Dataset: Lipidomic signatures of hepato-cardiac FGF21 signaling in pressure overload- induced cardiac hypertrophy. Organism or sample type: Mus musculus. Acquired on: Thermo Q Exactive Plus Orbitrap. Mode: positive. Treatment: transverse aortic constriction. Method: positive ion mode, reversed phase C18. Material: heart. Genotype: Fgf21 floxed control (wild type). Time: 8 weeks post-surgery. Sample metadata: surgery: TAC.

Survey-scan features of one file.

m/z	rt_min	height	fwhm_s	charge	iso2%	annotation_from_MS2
820.587	8.10	1.3e6	12	1	-
783.638	8.13	1.2e6	12	1	-
520.509	8.17	1.1e6	8	-	-	Cer 34:1;O2, C34H67NO3 [M+H-H2O]+
768.554	8.20	1.4e6	10	1	-
726.545	8.23	8.4e6	14	1	12
792.554	8.27	1.0e9	12	1	12	PE 40:6, C45H78NO8P [M+H]+
810.600	8.27	9.1e8	14	1	14	PC 38:4, C46H84NO8P [M+H]+
651.536	8.27	1.1e7	12	1	10
907.654	8.27	9.3e6	16	1	18
907.632	8.27	1.2e6	12	1	-
818.569	8.33	1.6e7	10	1	13	C47H81NO8P+
836.616	8.36	1.3e8	12	1	14
750.545	8.43	5.9e6	15	1	10
692.524	8.43	9.2e5	8	-	-
849.620	8.49	2.5e6	13	1	-
733.623	8.56	1.9e6	11	1	-	SM 36:0;O2, C41H85N2O6P [M+H]+
605.551	8.56	1.5e6	15	1	-
786.598	8.62	7.4e8	11	1	11
818.606	8.62	1.6e7	11	1	13	PC O-40:7, C48H84NO7P [M+H]+
184.074	8.62	1.6e7	13	-	-
808.583	8.62	2.7e6	17	1	-
794.607	8.62	1.1e6	11	-	-
718.539	8.65	8.7e6	15	1	10	PE 34:1, C39H76NO8P [M+H]+
812.617	8.68	1.1e7	17	1	15
778.555	8.78	1.4e7	11	1	14
663.455	8.78	6.7e6	11	1	-
722.528	8.78	3.1e6	11	1	-
738.544	8.78	1.9e6	11	1	-
790.555	8.78	1.1e6	8	-	-
235.192	8.85	2.2e6	36	-	-
768.555	8.87	3.3e8	11	1	12
848.618	8.87	4.7e7	11	1	14	C49H87NO8P+
745.623	8.87	1.5e7	11	1	10	SM 37:1;O2, C42H85N2O6P [M+H]+
883.655	8.87	8.5e6	11	1	15
627.536	8.87	4.9e6	11	1	-
764.561	8.87	1.2e6	9	-	-
790.537	8.91	1.5e6	19	1	-
718.576	8.94	4.2e6	15	1	-	PC O-32:1, C40H80NO7P [M+H]+
771.638	8.94	1.8e6	13	1	-
794.571	8.97	3.7e7	12	1	13	PE 40:5, C45H80NO8P [M+H]+
909.671	9.00	1.2e6	10	-	-
748.586	9.03	2.2e6	19	1	-	PC 33:0, C41H82NO8P [M+H]+
806.571	9.10	4.4e6	15	1	-	C46H81NO8P+
634.542	9.10	2.0e6	11	-	-
820.623	9.13	2.8e6	19	1	-	PC O-40:6, C48H86NO7P [M+H]+
862.633	9.19	2.4e6	13	1	-	PC 42:6, C50H88NO8P [M+H]+
766.537	9.19	1.4e6	13	-	-
859.655	9.22	4.7e6	12	1	-
744.556	9.25	1.4e8	12	1	11
836.618	9.25	3.1e7	12	1	14
603.536	9.25	2.4e6	12	1	-
1488.101	9.25	2.1e6	8	1	-
790.612	9.25	1.1e6	13	-	-
774.603	9.28	1.3e7	15	1	-
771.639	9.28	4.1e6	14	1	-	SM 39:2;O2, C44H87N2O6P [M+H]+
184.074	9.28	3.5e6	14	-	-
776.560	9.32	2.5e8	12	1	12
812.617	9.32	4.7e7	13	1	13	PC 38:3, C46H86NO8P [M+H]+
752.560	9.32	4.9e6	12	1	-
891.660	9.32	3.1e6	13	1	-
770.572	9.32	2.5e6	12	1	-	C43H81NO8P+
294.315	9.32	1.4e6	10	-	-
635.541	9.32	1.4e6	15	-	-
385.274	9.32	1.3e6	10	-	-
392.292	9.32	1.1e6	10	-	-
720.591	9.35	8.4e6	15	1	11	PC O-32:0, C40H82NO7P [M+H]+
794.607	9.35	2.4e6	15	1	-	PC O-38:5, C46H84NO7P [M+H]+
802.576	9.38	3.9e6	13	1	-	C47H81NO7P+
782.570	9.38	9.8e5	13	-	-
534.525	9.41	3.0e6	11	1	-	Cer 35:1;O2, C35H69NO3 [M+H-H2O]+
235.192	9.41	2.6e6	64	-	-	C13H23N4+
264.218	9.41	2.2e6	99	-	-
552.536	9.41	2.2e6	9	-	-	Cer 35:1;O2, C35H69NO3 [M+H]+
798.542	9.41	1.5e6	23	1	-
806.571	9.47	2.2e7	13	1	13
921.671	9.47	9.3e5	11	-	-
824.618	9.57	7.0e6	15	1	15	C47H87NO8P+
746.607	9.60	3.9e6	23	1	-
221.176	9.63	2.3e6	225	-	-	C12H21N4+
658.542	9.63	1.3e6	9	-	-
850.633	9.67	1.3e6	15	1	-
177.124	9.76	1.5e6	127	-	-
782.571	9.76	1.2e6	13	1	-
778.576	9.79	3.9e6	11	1	-
770.607	9.85	1.4e6	17	1	-
794.571	9.88	2.3e7	11	1	13
909.671	9.88	1.1e6	10	-	-
816.553	9.88	1.0e6	13	1	-
770.571	9.95	7.0e6	13	1	12	C43H81NO8P+
702.544	9.95	4.9e6	15	1	-
800.618	10.01	8.9e6	15	1	13	C45H87NO8P+
752.561	10.07	2.9e7	11	1	12
774.542	10.07	1.5e6	11	1	-
867.660	10.07	1.4e6	11	1	-
838.634	10.13	4.7e6	15	1	16
235.192	10.17	2.6e6	9	-	-
778.576	10.20	1.5e7	13	1	13
862.634	10.20	5.3e6	15	1	16	PC 42:6, C50H88NO8P [M+H]+
782.571	10.20	3.4e6	13	1	-
759.639	10.23	4.7e7	13	1	11	SM 38:1;O2, C43H87N2O6P [M+H]+
785.654	10.23	2.1e6	15	1	-	SM 40:2;O2, C45H89N2O6P [M+H]+
781.621	10.23	1.5e6	17	1	-
772.623	10.38	1.3e6	22	1	-
762.602	10.42	1.4e7	17	1	12	PC 34:0, C42H84NO8P [M+H]+
820.587	10.42	1.1e6	13	-	-
235.192	10.54	2.2e6	21	-	-
843.660	10.54	1.1e6	11	1	-
728.560	10.57	1.8e7	13	1	11
811.670	10.60	1.5e7	11	1	12
754.576	10.60	1.5e6	11	1	-
184.074	10.64	4.3e6	19	-	-
758.571	10.64	2.3e6	15	1	18	C42H81NO8P+
264.218	10.64	2.2e6	99	-	-
788.617	10.67	1.6e8	17	1	11	PC 36:1, C44H86NO8P [M+H]+
785.655	10.70	1.7e7	13	1	11	SM 40:2;O2, C45H89N2O6P [M+H]+
810.600	10.70	2.6e6	30	1	-
780.592	10.70	1.0e6	12	-	-
790.576	10.73	1.9e6	13	1	-	C46H81NO7P+
796.586	10.76	3.5e6	13	1	-
820.586	10.86	4.0e6	13	1	15	PE 42:6, C47H82NO8P [M+H]+
177.124	10.98	1.5e6	24	-	-
838.634	10.98	1.5e6	18	1	-
610.541	11.04	1.3e6	11	-	-
720.555	11.08	1.1e6	15	-	-
814.633	11.14	5.4e6	39	1	13	PC 38:2, C46H88NO8P [M+H]+
778.576	11.20	1.3e6	17	1	-
773.654	11.33	1.9e6	17	-	-	SM 39:1;O2, C44H89N2O6P [M+H]+
636.557	11.33	1.3e6	11	-	-
761.654	11.39	9.3e5	15	-	-
746.571	11.42	6.7e6	15	1	13
235.192	11.42	2.7e6	41	-	-
238.203	11.57	9.6e5	221	-	-
235.192	11.61	2.4e6	13	1	-
264.218	11.67	2.1e6	19	-	-
796.586	11.70	9.6e5	11	-	-
799.670	11.73	1.5e6	21	1	-	SM 41:2;O2, C46H91N2O6P [M+H]+
773.654	11.79	7.6e6	19	1	14	SM 39:1;O2, C44H89N2O6P [M+H]+
772.586	11.85	1.1e6	19	-	-
235.192	12.10	2.6e6	34	-	-
830.607	12.23	1.1e6	15	1	-
264.218	12.26	2.1e6	53	-	-
780.591	12.26	1.5e6	15	1	-
804.591	12.29	1.4e7	15	1	13	C47H83NO7P+
826.573	12.29	1.1e6	15	1	-
799.670	12.32	3.8e6	17	1	13	SM 41:2;O2, C46H91N2O6P [M+H]+
235.192	12.32	2.6e6	17	-	-
802.633	12.32	1.9e6	25	1	-	PC 37:1, C45H88NO8P [M+H]+
177.124	12.45	1.6e6	86	-	-
186.124	12.60	1.7e6	142	-	-
235.192	12.76	2.6e6	26	-	-
211.192	12.79	1.0e6	265	-	-
730.576	13.04	2.1e6	11	1	-
780.592	13.10	6.8e6	7	1	-
835.668	13.10	1.8e6	5	-	-
813.685	13.13	1.2e8	7	1	13	SM 42:2;O2, C47H93N2O6P [M+H]+
806.607	13.13	2.4e6	7	-	-
787.670	13.16	1.7e8	7	1	13
184.074	13.16	9.3e6	9	-	-
235.192	13.16	2.5e6	13	-	-
638.609	13.16	9.5e5	50	-	-
701.620	13.19	2.2e6	21	1	-
809.652	13.19	1.9e6	9	-	-
681.651	13.19	1.9e6	17	1	-
816.720	13.19	1.7e6	17	1	-
790.634	13.23	2.6e6	8	1	-	C44H89NO8P+
340.394	13.23	1.1e6	26	-	-
816.649	13.26	1.1e7	11	1	14	PC 38:1, C46H90NO8P [M+H]+
369.428	13.29	1.4e6	33	-	-
983.876	13.35	9.2e5	39	1	-
685.625	13.38	9.8e5	33	-	-
789.686	13.44	4.3e6	6	-	-
698.256	13.44	2.1e6	9	1	-
842.665	13.44	1.3e6	7	-	-
162.113	13.44	1.0e6	65	-	-
800.725	13.50	1.3e6	40	-	-
801.686	13.53	5.9e7	8	1	12
235.192	13.60	3.2e6	26	-	-
177.124	13.60	1.9e6	72	-	-
235.192	13.72	3.3e6	7	-	-
815.702	13.81	5.7e7	9	1	14	SM 42:1;O2, C47H95N2O6P [M+H]+
235.192	13.81	3.3e6	8	-	-
184.074	13.81	2.2e6	8	-	-
837.683	13.81	2.0e6	8	-	-
162.113	13.81	1.1e6	29	-	-
778.555	13.93	3.4e6	51	1	-
772.275	13.96	3.8e6	7	1	49
177.124	14.02	2.1e6	20	-	-
829.717	14.08	1.6e6	11	-	-
162.113	14.20	1.1e6	16	-	-
846.294	14.32	3.9e6	9	1	-
162.112	14.45	1.2e6	22	-	-
238.203	14.51	1.1e6	343	-	-
812.656	14.59	2.6e8	7	1	-
795.630	14.59	2.5e8	7	-	-
235.192	14.59	5.1e6	42	-	-
264.218	14.59	4.1e6	104	-	-
207.161	14.59	1.6e6	302	-	-
193.145	14.59	1.0e6	274	-	-
238.107	14.59	9.5e5	356	-	-
920.313	14.66	3.0e6	15	1	67
599.505	14.84	8.6e7	7	1	9
1467.008	14.84	2.0e7	6	1	39
1449.981	14.84	1.8e7	6	1	39
816.721	14.84	1.6e6	11	1	-
994.332	14.93	2.0e6	9	1	77
235.192	14.99	3.7e6	13	1	-
162.113	14.99	1.3e6	42	-	-
601.520	15.08	2.5e6	7	-	-
264.218	15.20	3.1e6	33	-	-
920.772	15.29	8.1e6	7	1	-	TG 56:8, C59H98O6 [M+NH4]+
946.785	15.29	4.5e6	13	-	-
896.771	15.38	8.2e7	5	1	-	TG 54:6, C57H98O6 [M+NH4]+
994.845	15.38	2.7e7	5	-	-
938.818	15.38	2.4e7	5	1	-
870.756	15.38	1.6e7	7	1	-	TG 52:5, C55H96O6 [M+NH4]+
968.829	15.38	4.7e6	7	-	-
912.803	15.38	4.5e6	7	-	-
235.192	15.41	4.9e6	20	-	-
572.438	15.41	2.7e6	360	-	-	C28H62NO10+
277.227	15.41	1.9e6	366	-	-
198.185	15.41	1.6e6	369	-	-
340.394	15.41	1.1e6	75	-	-
200.184	15.41	9.2e5	32	-	-
920.771	15.44	1.9e7	5	1	-
946.787	15.44	1.4e7	5	1	-
836.596	15.44	1.3e6	358	-	-
922.787	15.56	1.3e7	7	-	-
948.800	15.56	5.4e6	13	1	-
162.113	15.56	1.4e6	36	-	-
617.467	15.62	9.4e5	355	-	-
872.771	15.65	1.6e8	7	1	-
898.787	15.65	1.4e8	5	1	-	TG 54:5, C57H100O6 [M+NH4]+
970.845	15.65	4.6e7	7	1	-
914.818	15.65	4.5e7	7	-	-
996.860	15.65	4.0e7	5	1	-
940.834	15.65	3.7e7	5	-	-
235.192	15.65	5.6e6	16	-	-
264.218	15.65	4.7e6	27	-	-
221.176	15.65	4.7e6	155	-	-	C12H21N4+
186.124	15.65	4.5e6	45	-	-
214.155	15.65	4.3e6	189	-	-
252.123	15.65	3.4e6	364	-	-
200.140	15.65	2.7e6	70	-	-
229.174	15.65	2.2e6	171	-	-
484.385	15.65	2.0e6	358	-	-
440.359	15.65	1.5e6	314	-	-
800.725	15.65	1.2e6	29	-	-
705.520	15.65	1.1e6	290	-	-
285.334	15.65	1.1e6	169	-	-
266.198	15.65	1.1e6	188	-	-
254.150	15.65	1.0e6	237	-	-
310.224	15.65	1.0e6	247	-	-
276.226	15.65	1.0e6	43	-	-
269.197	15.65	9.9e5	313	-	-
243.186	15.65	9.9e5	181	-	-
922.787	15.68	9.6e6	5	-	-
1022.875	15.68	2.1e6	11	-	-
304.238	15.68	1.1e6	342	-	-
924.802	15.71	4.6e6	18	1	-
966.850	15.71	1.8e6	9	-	-
235.192	15.80	4.1e6	7	-	-
950.817	15.80	1.5e6	9	-	-
221.176	15.89	4.3e6	21	-	-
264.218	15.89	4.0e6	14	-	-
178.159	15.89	9.3e5	194	-	-
874.787	15.92	1.2e8	5	1	-
235.192	15.92	5.4e6	11	-	-
528.412	15.92	2.3e6	356	-	-
190.159	15.92	1.3e6	374	-	-
162.112	15.92	1.3e6	18	-	-
224.184	15.92	1.0e6	74	-	-
661.494	15.92	9.5e5	358	-	-
162.113	16.13	1.3e6	12	-	-
235.192	16.16	4.7e6	57	-	-
264.218	16.19	3.3e6	16	-	-
162.112	16.51	1.4e6	12	-	-
162.112	16.69	1.4e6	16	-	-
264.218	16.72	3.2e6	11	-	-
221.176	16.75	3.8e6	43	-	-	C12H21N4+
224.184	17.17	9.6e5	43	-	-
264.218	17.23	3.2e6	69	-	-
221.176	17.31	3.9e6	34	-	-	C12H21N4+
162.113	17.46	1.6e6	48	-	-
160.076	17.46	1.2e6	360	-	-
221.176	17.49	4.0e6	25	-	-	C12H21N4+
251.139	17.49	1.1e6	356	-	-
162.113	17.70	1.4e6	29	-	-
221.176	17.85	3.8e6	12	-	-
297.181	17.88	1.7e6	360	-	-
224.184	18.06	9.2e5	23	-	-
215.184	18.18	1.5e6	399	-	-
168.102	18.23	1.2e6	360	-	-
162.113	18.29	1.6e6	46	-	-
177.147	18.38	2.8e6	350	-	-
281.222	18.38	1.1e6	347	-	-
213.168	18.44	9.8e5	278	-	-
283.202	18.47	1.0e6	259	-	-
749.546	18.47	9.1e5	312	-	-
221.176	18.50	4.5e6	39	-	-
296.222	18.50	2.5e6	358	-	-
704.517	18.50	2.5e6	358	-	-
257.186	18.53	3.4e6	348	-	-
311.196	18.53	1.6e6	349	-	-
245.194	18.53	9.4e5	347	-	-
252.179	18.53	9.2e5	192	-	-
225.179	18.56	3.5e6	355	-	-
293.217	18.59	1.6e6	324	-	-
261.123	18.59	1.2e6	360	-	-
271.202	18.59	1.2e6	358	-	-
253.210	18.59	9.7e5	360	-	-
285.181	18.59	9.5e5	257	-	-
239.195	18.62	2.0e6	361	-	-
272.222	18.65	2.8e6	378	-	-
156.103	18.65	1.6e6	375	-	-
159.104	18.65	1.5e6	282	-	-
543.384	18.65	1.5e6	241	-	-
222.150	18.65	1.2e6	637	-	-
183.121	18.65	9.9e5	176	-	-
264.218	18.68	3.7e6	50	-	-
332.281	18.68	3.3e6	255	-	-
616.464	18.68	3.1e6	270	-	-	C30H66NO11+
557.399	18.68	2.1e6	185	1	-
792.569	18.68	2.0e6	291	-	-
169.097	18.68	1.2e6	363	-	-
571.415	18.68	1.0e6	175	-	-
174.113	18.71	4.8e6	361	-	-
216.160	18.71	1.4e6	360	-	-
242.211	18.71	1.3e6	360	-	-
778.555	18.71	9.2e5	18	-	-
748.543	18.74	2.1e6	316	-	-
240.215	18.74	1.1e6	371	-	-
293.186	18.74	9.7e5	323	-	-
347.292	18.77	3.9e6	277	-	-
660.490	18.77	2.9e6	360	-	-
333.276	18.77	2.5e6	226	-	-
319.261	18.80	1.2e6	287	-	-
320.281	18.80	1.2e6	284	-	-
266.139	18.83	1.1e6	360	-	-
205.153	18.86	1.2e6	390	-	-
176.071	18.86	1.1e6	327	-	-
292.249	18.89	4.0e7	280	1	-
224.176	18.89	2.6e7	359	-	-
176.144	18.89	2.1e7	354	-	-	C12H18N+
306.265	18.89	1.4e7	350	1	-
162.128	18.89	1.1e7	361	1	-	C11H16N+
292.213	18.89	1.0e7	357	-	-
244.191	18.89	6.3e6	362	-	-
234.185	18.89	4.9e6	356	-	-
220.170	18.89	4.1e6	352	-	-	C14H22NO+
259.210	18.89	1.5e6	356	-	-
296.233	18.89	1.4e6	311	-	-
283.165	18.89	1.3e6	316	-	-
154.086	18.89	1.1e6	360	-	-
237.124	18.89	1.1e6	194	-	-
880.622	18.89	1.0e6	292	-	-
321.254	18.89	9.6e5	96	-	-
237.160	18.92	2.3e7	361	1	8	C13H21N2O2+
284.233	18.92	9.3e6	311	1	-
206.154	18.92	4.3e6	352	-	-
258.181	18.92	2.6e6	121	-	-
267.170	18.92	1.9e6	361	-	-
295.202	18.92	1.8e6	292	-	-
267.207	18.92	1.6e6	363	-	-
180.102	18.92	1.2e6	351	-	-
203.118	18.92	1.0e6	368	-	-
213.124	18.92	9.8e5	194	-	-
203.155	18.95	8.7e7	359	1	-	C13H19N2+
256.202	18.95	2.3e7	298	1	28
217.170	18.95	2.3e7	255	1	-	C14H21N2+
277.202	18.95	1.8e7	212	1	20
270.218	18.95	1.3e7	354	1	19
241.191	18.95	1.2e7	357	1	22	C13H25N2O2+
261.196	18.95	8.8e6	250	1	-
293.222	18.95	5.6e6	12	-	-
177.123	18.95	5.5e6	9	-	-
308.233	18.95	4.4e6	124	-	-
306.218	18.95	4.0e6	130	-	-
231.186	18.95	3.6e6	306	-	-
208.133	18.95	3.3e6	296	-	-
253.155	18.95	2.9e6	318	-	-
191.140	18.95	2.7e6	14	-	-
298.249	18.95	2.6e6	299	-	-
297.217	18.95	2.1e6	359	-	-
309.217	18.95	1.5e6	160	-	-
281.186	18.95	1.4e6	359	-	-
271.165	18.95	1.2e6	352	-	-
150.092	18.95	1.2e6	366	-	-
279.170	18.95	1.1e6	354	-	-
253.227	18.95	1.1e6	339	-	-
236.176	18.98	8.1e7	255	1	7	C13H22N3O+
332.331	18.98	2.7e7	10	1	-
242.186	18.98	1.8e7	15	1	70
179.118	18.98	1.5e7	355	1	-
238.155	18.98	1.4e7	19	1	-
193.134	18.98	1.2e7	289	1	-
174.128	18.98	1.2e7	328	1	23	C12H16N+
360.363	18.98	1.1e7	12	-	-
199.181	18.98	1.0e7	264	1	-
290.223	18.98	8.9e6	14	-	-
207.149	18.98	8.2e6	361	1	-
